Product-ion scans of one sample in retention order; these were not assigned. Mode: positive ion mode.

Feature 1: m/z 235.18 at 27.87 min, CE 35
m/z	相対強度
86.09	1.000

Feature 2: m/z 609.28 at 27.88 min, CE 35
m/z	相対強度
591.31	0.032
577.28	0.260
448.22	1.000
436.18	0.149
397.26	0.996
368.25	0.101
365.20	0.112
236.20	0.077
195.11	0.144
174.17	0.031

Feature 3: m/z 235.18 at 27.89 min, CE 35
m/z	相対強度
86.08	1.000

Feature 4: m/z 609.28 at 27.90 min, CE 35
m/z	相対強度
591.23	0.032
577.27	0.241
448.22	1.000
436.21	0.142
397.23	0.981
368.22	0.104
365.25	0.115
236.14	0.068
195.14	0.146

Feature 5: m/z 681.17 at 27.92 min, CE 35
m/z	相対強度
663.10	1.000
645.08	0.478
627.15	0.217
561.20	0.089
543.09	0.628
525.12	0.063
523.17	0.114
499.22	0.057
481.18	0.090
475.09	0.175
457.22	0.097
271.20	0.051

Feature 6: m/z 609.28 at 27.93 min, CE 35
m/z	相対強度
577.29	0.259
448.22	1.000
436.28	0.132
397.25	0.963
368.19	0.102
365.20	0.123
236.15	0.075
195.16	0.138

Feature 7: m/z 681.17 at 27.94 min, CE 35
m/z	相対強度
663.08	1.000
645.07	0.446
627.12	0.207
561.11	0.084
543.12	0.614
525.10	0.056
523.14	0.109
499.20	0.058
481.13	0.084
475.11	0.172
457.16	0.084
355.18	0.030

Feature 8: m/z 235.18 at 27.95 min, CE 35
m/z	相対強度
86.09	1.000

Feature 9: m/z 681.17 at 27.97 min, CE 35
m/z	相対強度
663.09	1.000
645.09	0.458
627.13	0.219
561.20	0.090
543.11	0.657
525.12	0.058
523.19	0.126
499.23	0.060
481.27	0.082
475.11	0.157
457.21	0.110

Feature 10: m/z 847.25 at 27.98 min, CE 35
m/z	相対強度
829.10	0.281
824.10	0.058
810.94	0.098
772.41	0.128
715.68	0.111
684.94	0.877
667.06	0.978
649.15	1.000
631.05	0.217
613.07	0.123
571.18	0.087
565.03	0.171
547.12	0.088
529.02	0.059
527.19	0.074
479.08	0.078
461.21	0.167
407.16	0.057

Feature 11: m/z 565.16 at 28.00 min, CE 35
m/z	相対強度
547.11	1.000
529.07	0.219
511.20	0.081
499.09	0.210
481.21	0.071
469.22	0.081
457.18	0.133
445.11	0.112

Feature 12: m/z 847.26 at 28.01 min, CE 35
m/z	相対強度
829.04	0.230
824.17	0.081
810.95	0.077
803.19	0.069
772.29	0.234
716.24	0.090
685.10	0.849
684.34	0.121
666.95	1.000
649.14	0.994
631.10	0.155
613.09	0.121
571.09	0.117
564.97	0.179
547.06	0.099
529.05	0.124
527.23	0.093
461.16	0.175

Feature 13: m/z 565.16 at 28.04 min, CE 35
m/z	相対強度
547.10	1.000
529.08	0.216
511.12	0.079
499.10	0.214
481.09	0.073
469.12	0.081
457.13	0.138
445.20	0.107

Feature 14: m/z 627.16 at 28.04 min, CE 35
m/z	相対強度
609.24	0.072
608.28	0.098
480.99	0.228
464.97	0.044
414.25	0.031
319.06	1.000

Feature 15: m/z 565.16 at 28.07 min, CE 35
m/z	相対強度
547.11	1.000
529.08	0.226
511.17	0.080
499.08	0.216
481.13	0.076
469.14	0.077
457.12	0.147
445.11	0.109

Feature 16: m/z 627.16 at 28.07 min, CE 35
m/z	相対強度
609.27	0.122
608.30	0.229
583.23	0.052
481.16	0.296
465.11	0.050
414.24	0.066
413.21	0.032
319.07	1.000

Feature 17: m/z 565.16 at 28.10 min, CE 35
m/z	相対強度
547.11	1.000
529.11	0.222
511.11	0.089
499.11	0.216
481.11	0.080
469.14	0.090
457.11	0.153
445.12	0.118

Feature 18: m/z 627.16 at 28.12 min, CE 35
m/z	相対強度
610.38	0.065
609.25	0.545
608.27	1.000
594.40	0.080
591.26	0.070
583.30	0.265
565.31	0.070
523.28	0.075
495.22	0.055
481.05	0.385
465.17	0.112
463.05	0.053
415.31	0.097
414.28	0.265
413.42	0.130
396.28	0.081
382.30	0.076
319.08	0.933

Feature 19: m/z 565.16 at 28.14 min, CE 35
m/z	相対強度
547.09	1.000
529.15	0.228
511.21	0.096
499.11	0.208
481.12	0.078
469.23	0.080
457.12	0.146
445.10	0.102
427.17	0.033

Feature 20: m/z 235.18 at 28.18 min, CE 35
m/z	相対強度
86.08	1.000

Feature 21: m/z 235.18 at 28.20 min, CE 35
m/z	相対強度
86.08	1.000

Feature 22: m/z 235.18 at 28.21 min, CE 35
m/z	相対強度
86.12	1.000

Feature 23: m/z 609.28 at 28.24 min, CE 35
m/z	相対強度
577.30	0.267
448.22	0.992
436.23	0.135
434.16	0.034
397.23	1.000
368.20	0.090
365.23	0.143
236.23	0.084
195.07	0.130

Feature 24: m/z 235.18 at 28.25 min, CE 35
m/z	相対強度
86.06	1.000

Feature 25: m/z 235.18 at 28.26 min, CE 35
m/z	相対強度
86.09	1.000

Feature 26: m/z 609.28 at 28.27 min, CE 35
m/z	相対強度
591.25	0.031
577.27	0.262
448.22	0.928
436.26	0.136
397.22	1.000
368.20	0.121
365.33	0.125
236.16	0.085
195.10	0.144

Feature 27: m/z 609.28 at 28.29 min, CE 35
m/z	相対強度
591.22	0.037
577.31	0.256
448.20	1.000
436.19	0.129
434.28	0.033
397.23	0.956
368.24	0.120
365.25	0.123
236.17	0.087
195.11	0.145
174.20	0.030

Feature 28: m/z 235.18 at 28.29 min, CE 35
m/z	相対強度
86.09	1.000

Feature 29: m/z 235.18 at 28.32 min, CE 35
m/z	相対強度
86.08	1.000

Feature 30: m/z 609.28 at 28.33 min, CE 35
m/z	相対強度
592.31	0.035
577.28	0.271
448.20	0.986
436.15	0.141
397.22	1.000
368.21	0.106
365.24	0.125
236.17	0.076
195.10	0.133

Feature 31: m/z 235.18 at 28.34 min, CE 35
m/z	相対強度
86.08	1.000

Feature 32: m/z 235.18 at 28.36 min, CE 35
m/z	相対強度
86.08	1.000

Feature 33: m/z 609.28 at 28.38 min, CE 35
m/z	相対強度
577.29	0.246
448.24	1.000
436.23	0.136
397.26	1.000
368.18	0.115
365.19	0.123
236.14	0.084
195.09	0.147

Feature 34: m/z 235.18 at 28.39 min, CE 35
m/z	相対強度
86.11	1.000

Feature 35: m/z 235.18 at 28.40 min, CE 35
m/z	相対強度
86.08	1.000

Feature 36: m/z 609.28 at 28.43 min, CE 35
m/z	相対強度
577.32	0.245
448.20	1.000
436.17	0.126
397.22	0.986
368.19	0.089
365.24	0.121
236.25	0.073
195.10	0.145

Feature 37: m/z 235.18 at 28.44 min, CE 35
m/z	相対強度
86.09	1.000

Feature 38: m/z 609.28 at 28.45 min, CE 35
m/z	相対強度
577.38	0.253
448.24	1.000
436.27	0.131
397.25	0.999
368.20	0.117
365.21	0.125
236.14	0.081
195.06	0.138

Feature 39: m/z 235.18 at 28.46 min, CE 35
m/z	相対強度
86.07	1.000

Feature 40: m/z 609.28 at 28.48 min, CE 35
m/z	相対強度
577.27	0.266
448.20	0.990
436.26	0.120
397.23	1.000
368.18	0.112
365.25	0.131
236.15	0.082
195.10	0.146

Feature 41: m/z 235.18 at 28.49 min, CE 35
m/z	相対強度
86.07	1.000

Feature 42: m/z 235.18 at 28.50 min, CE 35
m/z	相対強度
86.10	1.000

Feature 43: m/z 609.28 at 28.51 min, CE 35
m/z	相対強度
577.27	0.272
448.22	1.000
436.20	0.144
434.26	0.030
397.24	0.998
368.20	0.111
365.22	0.127
236.23	0.070
195.09	0.126

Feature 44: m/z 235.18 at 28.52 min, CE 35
m/z	相対強度
86.10	1.000

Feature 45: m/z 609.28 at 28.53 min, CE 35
m/z	相対強度
577.27	0.254
448.23	1.000
436.26	0.139
397.23	0.970
368.26	0.119
365.25	0.135
336.24	0.031
236.17	0.083
195.06	0.140

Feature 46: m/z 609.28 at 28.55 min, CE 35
m/z	相対強度
577.28	0.260
448.24	1.000
436.25	0.149
397.24	0.967
368.28	0.119
365.22	0.135
236.25	0.084
195.08	0.136

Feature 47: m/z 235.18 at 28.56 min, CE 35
m/z	相対強度
86.09	1.000

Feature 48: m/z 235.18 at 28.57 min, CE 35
m/z	相対強度
86.09	1.000

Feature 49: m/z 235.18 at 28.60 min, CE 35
m/z	相対強度
86.07	1.000

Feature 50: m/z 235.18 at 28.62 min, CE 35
m/z	相対強度
86.07	1.000

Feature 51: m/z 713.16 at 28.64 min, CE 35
m/z	相対強度
551.05	0.279
465.06	0.364
447.12	0.035
345.09	0.049
303.10	1.000

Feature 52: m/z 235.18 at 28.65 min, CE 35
m/z	相対強度
86.09	1.000

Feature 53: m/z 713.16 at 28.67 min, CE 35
m/z	相対強度
551.03	0.275
465.07	0.360
447.12	0.038
345.16	0.045
303.11	1.000

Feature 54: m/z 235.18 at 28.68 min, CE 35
m/z	相対強度
86.08	1.000

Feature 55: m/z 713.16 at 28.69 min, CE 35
m/z	相対強度
551.01	0.282
465.06	0.370
447.09	0.036
345.12	0.051
303.11	1.000

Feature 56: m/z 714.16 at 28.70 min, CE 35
m/z	相対強度
696.10	0.048
695.03	0.049
552.07	0.200
551.04	0.237
466.14	0.243
465.05	0.350
448.14	0.045
447.18	0.056
346.18	0.045
345.16	0.088
304.10	0.439
303.09	1.000

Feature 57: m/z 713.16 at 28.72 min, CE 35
m/z	相対強度
551.02	0.285
465.10	0.369
447.17	0.033
345.16	0.046
303.08	1.000

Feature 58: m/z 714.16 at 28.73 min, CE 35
m/z	相対強度
696.04	0.069
695.11	0.050
552.14	0.274
551.07	0.226
534.14	0.033
466.09	0.326
465.06	0.357
448.21	0.057
447.13	0.065
346.21	0.058
345.10	0.109
304.14	0.543
303.12	1.000

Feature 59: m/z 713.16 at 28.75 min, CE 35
m/z	相対強度
551.02	0.280
465.08	0.378
447.20	0.036
345.18	0.045
303.09	1.000

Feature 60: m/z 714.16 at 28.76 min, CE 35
m/z	相対強度
696.17	0.038
695.10	0.049
552.03	0.194
551.01	0.184
466.18	0.259
465.10	0.309
448.09	0.054
447.09	0.042
346.22	0.041
345.06	0.086
304.12	0.490
303.10	1.000

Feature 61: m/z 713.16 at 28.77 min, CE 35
m/z	相対強度
551.03	0.275
465.08	0.369
447.17	0.034
345.10	0.049
303.09	1.000

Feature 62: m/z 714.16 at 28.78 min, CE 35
m/z	相対強度
696.09	0.070
695.06	0.055
552.13	0.258
551.05	0.222
466.16	0.287
465.06	0.310
448.19	0.049
447.09	0.056
346.14	0.061
345.08	0.108
304.15	0.544
303.12	1.000

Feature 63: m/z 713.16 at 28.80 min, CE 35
m/z	相対強度
551.01	0.291
465.16	0.364
447.16	0.038
345.07	0.052
303.09	1.000

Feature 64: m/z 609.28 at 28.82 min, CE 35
m/z	相対強度
577.28	0.257
448.24	1.000
436.24	0.123
397.23	0.963
368.19	0.099
365.26	0.128
236.15	0.077
195.16	0.124

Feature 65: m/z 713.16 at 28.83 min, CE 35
m/z	相対強度
695.03	0.031
551.03	0.272
465.07	0.377
447.13	0.037
345.15	0.051
303.09	1.000

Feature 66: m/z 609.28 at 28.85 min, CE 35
m/z	相対強度
577.27	0.276
448.21	1.000
436.23	0.128
434.22	0.034
397.23	0.970
368.29	0.104
365.24	0.135
236.23	0.082
224.18	0.031
195.07	0.140

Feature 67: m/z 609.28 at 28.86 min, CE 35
m/z	相対強度
577.38	0.243
448.23	1.000
436.20	0.137
434.28	0.032
397.27	0.957
368.19	0.099
365.23	0.123
236.20	0.071
195.07	0.132

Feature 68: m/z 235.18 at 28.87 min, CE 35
m/z	相対強度
86.11	1.000

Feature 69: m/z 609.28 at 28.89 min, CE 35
m/z	相対強度
577.31	0.238
448.21	1.000
436.16	0.116
397.23	0.974
368.29	0.112
365.22	0.123
236.22	0.072
195.10	0.137
174.08	0.031

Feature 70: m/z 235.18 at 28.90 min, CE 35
m/z	相対強度
86.09	1.000

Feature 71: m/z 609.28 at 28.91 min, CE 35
m/z	相対強度
577.28	0.246
448.22	1.000
436.20	0.115
397.24	0.950
368.17	0.104
365.21	0.132
236.17	0.075
195.06	0.121

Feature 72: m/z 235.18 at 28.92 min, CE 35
m/z	相対強度
86.08	1.000

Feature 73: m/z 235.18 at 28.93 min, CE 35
m/z	相対強度
86.08	1.000

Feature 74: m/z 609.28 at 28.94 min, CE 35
m/z	相対強度
577.28	0.225
448.24	0.974
436.17	0.129
434.25	0.030
397.24	1.000
368.19	0.124
365.21	0.140
236.12	0.079
195.12	0.127

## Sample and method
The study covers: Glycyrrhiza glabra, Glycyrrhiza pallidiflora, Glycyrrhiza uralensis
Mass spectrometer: LTQ-FT (Thermo Fisher Scientific)
Sample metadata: isolate: KDRI2022_SE34_GU0001; tissue: leaf; organism: Glycyrrhiza uralensis
Title: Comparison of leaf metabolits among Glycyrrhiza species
